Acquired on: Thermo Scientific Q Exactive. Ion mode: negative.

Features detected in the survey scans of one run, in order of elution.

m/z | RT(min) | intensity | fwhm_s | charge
94.951 | 4.07 | 1.2e5 | 13 | -
95.010 | 4.07 | 1.0e5 | 5 | -
101.056 | 4.07 | 7.3e4 | 5 | -
339.927 | 4.07 | 6.8e4 | 14 | -
282.073 | 4.07 | 6.7e4 | 17 | -
357.174 | 4.07 | 5.0e4 | 24 | -
90.035 | 4.07 | 5.0e4 | 17 | -
324.181 | 4.07 | 4.1e4 | 15 | -
198.023 | 4.07 | 3.9e4 | 9 | -
357.938 | 4.07 | 3.6e4 | 14 | -
146.966 | 4.09 | 3.1e5 | 15 | -
258.921 | 4.09 | 2.0e5 | 14 | -
186.077 | 4.09 | 7.0e4 | 19 | -
156.103 | 4.09 | 6.1e4 | 13 | -
237.108 | 4.09 | 6.1e4 | 22 | -
159.009 | 4.09 | 6.0e4 | 14 | -
257.924 | 4.09 | 4.6e4 | 15 | -
124.984 | 4.09 | 4.3e4 | 12 | -
377.158 | 4.09 | 4.2e4 | 18 | -
118.975 | 4.09 | 4.1e4 | 22 | -
177.996 | 4.09 | 3.9e4 | 12 | -
144.066 | 4.09 | 3.8e4 | 14 | -
167.061 | 4.11 | 2.4e5 | 12 | 1
105.979 | 4.11 | 2.2e5 | 14 | -
149.969 | 4.11 | 8.9e4 | 14 | -
81.046 | 4.11 | 8.4e4 | 150 | -
226.995 | 4.11 | 7.9e4 | 13 | -
300.968 | 4.11 | 6.8e4 | 43 | -
136.026 | 4.11 | 5.3e4 | 12 | -
101.981 | 4.11 | 4.1e4 | 14 | -
196.994 | 4.14 | 4.1e5 | 17 | -
96.977 | 4.14 | 3.0e5 | 19 | -
239.059 | 4.14 | 2.0e5 | 18 | -
107.050 | 4.14 | 1.7e5 | 17 | -
158.125 | 4.14 | 1.6e5 | 21 | -
165.040 | 4.14 | 1.5e5 | 17 | -
276.931 | 4.14 | 1.1e5 | 37 | -
223.028 | 4.14 | 1.0e5 | 21 | -
313.078 | 4.14 | 7.2e4 | 16 | -
174.954 | 4.14 | 6.9e4 | 14 | -
77.969 | 4.14 | 6.8e4 | 77 | -
155.947 | 4.14 | 6.5e4 | 73 | -
221.030 | 4.14 | 6.3e4 | 20 | -
253.123 | 4.14 | 5.2e4 | 12 | -
78.967 | 4.14 | 5.1e4 | 16 | -
335.103 | 4.14 | 4.4e4 | 12 | -
197.958 | 4.14 | 4.3e4 | 12 | -
328.109 | 4.14 | 4.2e4 | 12 | -
157.006 | 4.14 | 3.9e4 | 13 | -
101.006 | 4.14 | 3.8e4 | 69 | -
198.991 | 4.14 | 3.6e4 | 9 | -
236.105 | 4.16 | 4.1e5 | 25 | -
183.066 | 4.16 | 3.8e5 | 23 | -
401.087 | 4.16 | 2.2e5 | 9 | 1
120.016 | 4.16 | 1.8e5 | 17 | 1
198.954 | 4.16 | 1.3e5 | 15 | -
213.186 | 4.16 | 1.3e5 | 16 | -
365.117 | 4.16 | 1.2e5 | 10 | -
232.979 | 4.16 | 1.2e5 | 16 | -
301.119 | 4.16 | 1.2e5 | 10 | -
331.267 | 4.16 | 1.1e5 | 14 | -
173.957 | 4.16 | 1.0e5 | 73 | -
222.990 | 4.16 | 8.3e4 | 15 | -
309.170 | 4.16 | 7.7e4 | 16 | -
96.985 | 4.16 | 7.6e4 | 18 | -
214.108 | 4.16 | 6.6e4 | 7 | -
244.137 | 4.16 | 6.4e4 | 9 | -
238.018 | 4.16 | 5.7e4 | 10 | -
293.336 | 4.16 | 5.5e4 | 16 | -
205.159 | 4.16 | 5.5e4 | 59 | -
103.040 | 4.16 | 5.2e4 | 17 | -
131.061 | 4.16 | 4.3e4 | 7 | -
197.994 | 4.16 | 3.9e4 | 73 | -
297.243 | 4.19 | 3.4e5 | 10 | 1
221.154 | 4.19 | 3.0e5 | 24 | 1
181.017 | 4.19 | 2.4e5 | 17 | -
156.001 | 4.19 | 1.5e5 | 19 | -
143.061 | 4.19 | 1.4e5 | 16 | -
205.061 | 4.19 | 1.2e5 | 10 | -
249.088 | 4.19 | 1.2e5 | 10 | -
167.019 | 4.19 | 1.1e5 | 10 | -
153.067 | 4.19 | 9.8e4 | 9 | -
235.121 | 4.19 | 8.4e4 | 13 | -
215.119 | 4.19 | 6.3e4 | 9 | -
112.999 | 4.19 | 5.4e4 | 11 | -
149.009 | 4.19 | 5.3e4 | 14 | -
137.027 | 4.19 | 3.8e4 | 84 | -
100.040 | 4.19 | 3.7e4 | 111 | -
185.154 | 4.21 | 3.8e5 | 9 | -
176.071 | 4.21 | 3.4e5 | 9 | -
163.040 | 4.21 | 3.0e5 | 18 | -
512.268 | 4.21 | 2.0e5 | 9 | 1
147.012 | 4.21 | 1.9e5 | 18 | -
108.045 | 4.21 | 1.8e5 | 9 | -
151.040 | 4.21 | 1.7e5 | 19 | -
391.288 | 4.21 | 1.4e5 | 13 | -
196.025 | 4.21 | 1.4e5 | 16 | -
152.046 | 4.21 | 1.1e5 | 13 | -
108.021 | 4.21 | 1.1e5 | 13 | -
220.147 | 4.21 | 9.5e4 | 27 | -
